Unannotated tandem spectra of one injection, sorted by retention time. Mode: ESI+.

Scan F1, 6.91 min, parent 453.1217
349.060 72
339.077 7
331.049 100
295.085 12
277.074 10
247.097 84
229.086 5
226.918 4
113.076 3
84.960 4
57.988 3

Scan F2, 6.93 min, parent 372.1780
372.179 100
340.155 10
335.710 6
250.104 42
249.102 31
248.100 21

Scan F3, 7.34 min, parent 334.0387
329.033 100
311.023 30
293.013 5

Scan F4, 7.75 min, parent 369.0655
369.065 77
359.081 32
343.045 9
341.068 16
301.021 14
283.013 100
271.049 10
267.018 13
265.002 29
257.033 27
249.007 8
247.097 85
239.024 18
207.065 76
84.960 49

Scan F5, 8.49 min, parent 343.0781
343.081 100
328.057 12
300.062 9
299.054 6
297.076 7
271.061 13
253.148 5
240.230 6
229.201 5
191.855 5
183.029 15
135.043 6
97.032 5

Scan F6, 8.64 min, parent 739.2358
395.110 100
380.089 12
367.115 13
365.064 22
267.061 3

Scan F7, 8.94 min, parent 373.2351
373.235 100
358.105 15
343.081 42
299.272 4
277.870 4
82.058 3
66.001 3

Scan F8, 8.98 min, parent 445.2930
445.293 100
347.219 30
344.347 5
263.162 23
131.903 6
74.059 5

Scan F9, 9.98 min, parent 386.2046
386.205 100
247.097 88
159.185 6
78.935 5
76.084 16

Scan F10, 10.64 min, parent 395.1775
380.125 33
379.117 3
377.138 5
365.102 100
362.114 2
349.107 3
347.091 7
339.160 2
337.107 3
213.054 2
205.049 25
187.039 48
185.059 2
178.062 5
173.096 2

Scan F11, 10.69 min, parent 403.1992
403.200 10
385.346 5
363.782 4
357.191 5
315.183 14
225.001 3
191.023 37
177.006 5
173.012 14
167.023 23
149.012 100
134.996 13
131.001 26
116.986 8
112.991 6
107.084 4
99.998 4
98.975 9
56.965 4

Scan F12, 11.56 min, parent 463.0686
463.070 100
451.032 5
448.047 34
433.024 43
279.055 8
255.814 5
229.761 5
167.161 4
131.903 4
121.859 4
85.092 4
84.960 5
54.045 4
53.052 3

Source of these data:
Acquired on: Q Exactive
Preparation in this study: Natural product library plates analysed by LC-MS/MS, Q Exactive, positive ionisation mode.
Material: natural product library plate
Method: Q Exactive, positive mode
Study: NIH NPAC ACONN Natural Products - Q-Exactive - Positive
